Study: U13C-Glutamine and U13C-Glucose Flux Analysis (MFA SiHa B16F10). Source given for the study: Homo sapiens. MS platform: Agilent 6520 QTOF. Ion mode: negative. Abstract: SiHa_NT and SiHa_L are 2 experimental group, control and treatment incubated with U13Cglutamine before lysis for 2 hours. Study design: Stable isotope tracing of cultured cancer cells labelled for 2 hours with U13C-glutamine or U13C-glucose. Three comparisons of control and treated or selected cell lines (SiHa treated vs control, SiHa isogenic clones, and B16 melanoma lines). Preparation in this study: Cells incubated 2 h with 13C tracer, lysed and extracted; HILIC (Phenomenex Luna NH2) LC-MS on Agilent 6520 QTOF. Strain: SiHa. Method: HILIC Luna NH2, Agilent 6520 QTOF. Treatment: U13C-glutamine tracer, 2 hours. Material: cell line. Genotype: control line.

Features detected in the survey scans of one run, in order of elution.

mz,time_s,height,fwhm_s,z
407.158,1913,1.1e3,100,-
409.240,1916,1.3e3,79,-
194.937,1917,2.8e3,36,-
325.029,1917,1.8e3,104,-
578.814,1918,1.0e3,7,-
288.910,1919,1.9e3,28,-
192.069,1920,1.3e3,152,-
249.030,1921,2.0e3,14,-
209.068,1922,1.2e3,74,-
728.562,1932,1.0e3,10,-
211.078,1934,2.0e3,27,-
312.901,1934,1.0e3,14,-
380.904,1935,1.2e3,102,-
194.932,1936,2.6e3,20,-
288.909,1936,1.8e3,88,-
195.036,1937,1.0e3,32,-
261.058,1939,1.4e3,5,-
138.937,1940,1.4e3,157,-
194.938,1942,2.2e3,7,-
367.242,1942,1.4e3,58,-
312.986,1942,1.1e3,138,-
312.905,1942,1.0e3,16,-
194.904,1943,1.5e3,5,-
284.265,1943,1.0e3,50,-
193.054,1944,2.5e3,158,-
325.031,1945,1.5e3,8,-
442.134,1948,9.9e2,93,-
465.156,1953,1.6e3,50,-
352.856,1954,1.6e3,18,-
409.239,1957,1.1e3,17,-
312.907,1958,1.1e3,8,-
173.075,1959,1.1e3,23,-
249.032,1961,2.0e3,16,-
367.243,1961,1.3e3,65,-
818.580,1961,1.1e3,38,-
312.905,1962,1.3e3,13,-
334.143,1964,1.0e3,73,-
412.824,1968,1.2e3,17,-
174.058,1969,1.8e3,180,-
261.058,1971,1.1e3,89,-
